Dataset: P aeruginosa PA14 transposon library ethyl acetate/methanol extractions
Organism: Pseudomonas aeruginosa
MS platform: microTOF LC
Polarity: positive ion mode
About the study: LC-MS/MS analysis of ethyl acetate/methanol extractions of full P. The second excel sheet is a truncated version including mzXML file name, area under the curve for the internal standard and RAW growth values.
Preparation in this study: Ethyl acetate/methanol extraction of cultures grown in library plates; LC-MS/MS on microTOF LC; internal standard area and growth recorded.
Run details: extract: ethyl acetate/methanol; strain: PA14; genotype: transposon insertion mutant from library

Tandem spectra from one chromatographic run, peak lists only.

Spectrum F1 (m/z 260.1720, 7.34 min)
{118.0596, 15%}; {119.0798, 12%}; {146.0584, 16%}; {147.0660, 41%}
{159.0737, 31%}; {162.0504, 24%}; {172.0824, 12%}; {175.0625, 100%}
{176.0650, 26%}; {186.0544, 16%}; {187.0604, 17%}; {188.0671, 27%}
{189.0883, 12%}; {203.0900, 16%}

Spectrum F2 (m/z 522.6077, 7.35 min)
{142.1639, 22%}; {147.1156, 43%}; {258.1441, 22%}; {260.1629, 100%}
{261.1636, 31%}; {286.1746, 50%}; {287.1859, 44%}; {288.1922, 36%}
{298.3475, 56%}; {299.3520, 25%}; {315.2163, 35%}; {439.3367, 26%}
{497.3386, 31%}; {520.8941, 23%}

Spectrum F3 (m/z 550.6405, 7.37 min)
{159.0778, 5%}; {268.1326, 6%}; {273.7138, 9%}; {296.3330, 8%}
{297.3468, 9%}; {298.3467, 100%}; {299.3513, 23%}; {300.3687, 6%}
{383.2827, 9%}; {520.9255, 6%}; {548.3121, 6%}

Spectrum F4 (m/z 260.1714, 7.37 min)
{147.0699, 53%}; {175.0639, 100%}; {176.0583, 16%}; {186.0600, 12%}
{188.0826, 17%}; {198.0988, 12%}; {228.1541, 11%}; {241.1779, 17%}

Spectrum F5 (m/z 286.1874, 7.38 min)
{70.0660, 21%}; {130.0688, 21%}; {143.0780, 16%}; {146.0668, 18%}
{147.0622, 12%}; {159.0698, 15%}; {173.0796, 16%}; {174.0537, 12%}
{175.0603, 30%}; {184.0744, 15%}; {186.0581, 100%}; {188.0677, 24%}
{202.0827, 39%}; {215.0895, 16%}; {284.3175, 15%}

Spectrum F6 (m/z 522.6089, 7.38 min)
{95.0900, 13%}; {258.1453, 24%}; {260.1627, 100%}; {261.1769, 19%}
{270.3187, 13%}; {271.3289, 15%}; {288.1997, 14%}; {294.2036, 16%}
{298.3679, 11%}; {299.3423, 13%}; {410.2450, 15%}; {479.3419, 7%}
{491.3464, 11%}

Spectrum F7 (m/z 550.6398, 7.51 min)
{224.1197, 7%}; {296.3329, 12%}; {298.3502, 100%}; {299.3570, 18%}
{300.3588, 7%}; {333.1080, 10%}; {389.3474, 7%}; {433.8931, 12%}
{506.3524, 8%}; {548.3820, 8%}; {548.6691, 5%}

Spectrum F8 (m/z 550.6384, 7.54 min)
{141.1486, 2%}; {163.1071, 2%}; {214.1380, 1%}; {236.2354, 2%}
{286.1809, 2%}; {289.0021, 1%}; {298.3498, 18%}; {299.3466, 2%}
{300.3368, 1%}; {347.9388, 1%}; {390.8330, 1%}; {457.3568, 1%}
{465.2557, 1%}; {521.4951, 1%}; {547.3080, 2%}; {548.6234, 2%}
{550.6302, 100%}

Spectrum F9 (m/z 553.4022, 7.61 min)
{298.3468, 15%}; {299.3514, 5%}; {313.1823, 49%}; {314.1903, 7%}
{550.6287, 100%}; {551.6350, 45%}

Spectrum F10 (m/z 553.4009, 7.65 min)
{298.3477, 16%}; {313.1824, 44%}; {314.1865, 6%}; {550.6304, 100%}
{551.6320, 58%}

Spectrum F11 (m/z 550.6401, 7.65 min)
{197.1234, 5%}; {213.1137, 6%}; {263.2021, 15%}; {269.1581, 4%}
{296.3434, 4%}; {298.3509, 100%}; {299.3506, 13%}; {300.3485, 7%}
{312.1815, 4%}; {313.1822, 85%}; {314.1846, 7%}; {371.2641, 4%}
{547.7614, 4%}; {548.6108, 8%}

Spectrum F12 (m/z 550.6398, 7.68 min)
{134.1052, 7%}; {264.8349, 12%}; {268.1750, 9%}; {280.3128, 13%}
{286.1816, 33%}; {296.3290, 7%}; {298.2336, 7%}; {298.3485, 100%}
{299.3478, 30%}; {313.1815, 16%}; {314.1895, 6%}; {339.1371, 6%}
{355.6610, 6%}; {530.6457, 6%}; {546.8002, 6%}; {547.4153, 5%}
{548.5733, 6%}

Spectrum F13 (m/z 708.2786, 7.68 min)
{189.1684, 7%}; {205.0398, 5%}; {255.0522, 6%}; {291.2163, 6%}
{299.0275, 9%}; {317.0403, 10%}; {333.0726, 8%}; {383.0822, 12%}
{385.0870, 7%}; {401.0993, 7%}; {433.1095, 8%}; {435.1148, 8%}
{595.1495, 6%}; {651.2050, 9%}; {653.1911, 12%}; {667.2361, 100%}
{668.2370, 31%}; {669.2305, 47%}; {670.2470, 14%}; {671.2228, 9%}
{685.2350, 9%}; {692.8186, 6%}

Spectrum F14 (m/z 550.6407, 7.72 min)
{268.1745, 8%}; {270.1823, 17%}; {286.1786, 30%}; {287.1774, 6%}
{288.1938, 22%}; {297.3387, 6%}; {298.3491, 100%}; {299.3564, 24%}
{313.1842, 5%}; {362.2296, 6%}; {479.4248, 6%}; {483.2563, 9%}
{508.3607, 6%}; {510.3459, 5%}; {548.0526, 4%}; {548.4207, 5%}
{548.6168, 22%}

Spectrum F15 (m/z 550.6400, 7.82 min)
{196.1755, 13%}; {296.3363, 10%}; {298.3505, 100%}; {299.3317, 5%}
{300.3588, 18%}; {326.3835, 7%}; {371.1650, 8%}; {444.9828, 10%}
{526.9676, 8%}; {538.4568, 7%}; {547.4869, 14%}; {548.3821, 8%}

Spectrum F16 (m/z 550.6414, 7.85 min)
{122.0970, 13%}; {129.0386, 9%}; {165.1561, 10%}; {298.3497, 100%}
{299.3591, 17%}; {314.2245, 7%}; {401.3985, 8%}; {457.3416, 11%}
{507.3696, 7%}; {547.3565, 6%}; {547.8464, 8%}; {548.6100, 9%}

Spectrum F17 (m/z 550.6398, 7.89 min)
{179.1267, 11%}; {211.1439, 13%}; {229.1463, 10%}; {296.3224, 27%}
{298.3451, 100%}; {299.3528, 42%}; {300.3571, 9%}; {464.4834, 12%}
{508.3883, 9%}; {511.4107, 9%}

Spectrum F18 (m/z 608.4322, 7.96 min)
{147.0618, 78%}; {312.2027, 100%}; {315.1943, 69%}; {420.0880, 58%}
{423.7276, 81%}; {434.0232, 81%}; {532.3965, 47%}; {605.1514, 61%}
{606.5477, 58%}

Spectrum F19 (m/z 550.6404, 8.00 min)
{85.0936, 9%}; {173.1382, 10%}; {286.1905, 6%}; {297.3275, 9%}
{298.3476, 100%}; {299.3484, 23%}; {302.7878, 5%}; {304.9259, 11%}
{389.3961, 6%}; {431.3459, 9%}; {481.3242, 7%}; {487.3419, 7%}
{503.2856, 9%}; {507.3987, 5%}; {541.7133, 11%}; {547.8879, 7%}
{548.2006, 11%}; {548.6036, 6%}; {548.9839, 6%}

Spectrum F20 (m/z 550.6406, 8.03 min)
{172.0748, 9%}; {200.1043, 8%}; {286.1905, 8%}; {296.3336, 8%}
{298.3471, 100%}; {299.3515, 18%}; {314.2112, 13%}; {509.3667, 10%}
{548.6246, 7%}; {548.9321, 13%}

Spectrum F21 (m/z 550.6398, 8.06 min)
{205.0843, 4%}; {286.2220, 5%}; {290.1715, 4%}; {296.3205, 5%}
{298.3455, 100%}; {299.3508, 20%}; {352.7801, 5%}; {467.3858, 5%}
{477.9448, 5%}; {548.3586, 5%}; {548.6135, 13%}

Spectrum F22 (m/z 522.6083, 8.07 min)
{268.2988, 26%}; {277.2039, 32%}; {298.3496, 100%}; {520.4730, 26%}

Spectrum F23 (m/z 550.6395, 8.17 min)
{296.3459, 18%}; {298.3462, 100%}; {299.3518, 13%}; {512.4055, 14%}
{548.4391, 10%}

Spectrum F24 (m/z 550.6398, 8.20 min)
{205.2128, 15%}; {261.1134, 19%}; {296.3229, 22%}; {298.3456, 100%}
{299.3442, 43%}; {314.2114, 12%}; {318.0078, 10%}; {547.4252, 13%}
{548.5891, 16%}

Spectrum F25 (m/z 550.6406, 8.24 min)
{296.3611, 14%}; {298.3480, 100%}; {299.3422, 42%}; {481.3523, 14%}
{505.0031, 18%}; {509.3668, 18%}; {512.4644, 13%}; {548.3052, 12%}

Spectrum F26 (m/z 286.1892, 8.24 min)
{146.0668, 21%}; {147.0776, 41%}; {175.0645, 100%}; {186.0559, 93%}
{189.0766, 20%}; {198.0898, 26%}; {199.1048, 24%}; {202.0861, 73%}
{270.1821, 24%}; {272.2079, 47%}; {284.3322, 53%}

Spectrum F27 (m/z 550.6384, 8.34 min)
{158.9734, 12%}; {249.2927, 9%}; {298.3506, 100%}; {299.3566, 25%}
{367.3669, 9%}; {431.4258, 9%}; {506.6521, 11%}; {510.2451, 10%}
{547.6573, 6%}; {547.9751, 6%}

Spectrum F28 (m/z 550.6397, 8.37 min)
{213.1411, 14%}; {296.3404, 9%}; {298.3469, 100%}; {299.3516, 17%}
{312.2271, 10%}; {439.3536, 17%}; {485.4462, 12%}; {507.3957, 13%}
{547.1885, 12%}; {548.9045, 14%}

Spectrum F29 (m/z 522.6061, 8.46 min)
{177.0945, 5%}; {219.2228, 5%}; {270.3190, 13%}; {271.3260, 6%}
{286.1805, 6%}; {301.2538, 7%}; {463.2636, 7%}; {481.4235, 5%}
{519.3922, 4%}; {520.3741, 6%}; {522.5989, 100%}

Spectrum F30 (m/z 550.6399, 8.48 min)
{164.1424, 5%}; {184.8974, 5%}; {209.1953, 7%}; {235.1783, 5%}
{239.0946, 5%}; {241.0797, 7%}; {263.2505, 10%}; {284.1894, 5%}
{296.3336, 16%}; {298.3501, 100%}; {299.3511, 21%}; {424.2155, 5%}
{445.9780, 6%}; {478.7842, 7%}; {484.3090, 7%}; {507.3467, 7%}
{509.3791, 4%}; {525.3589, 6%}; {543.6752, 7%}; {548.2838, 6%}
{548.5966, 6%}
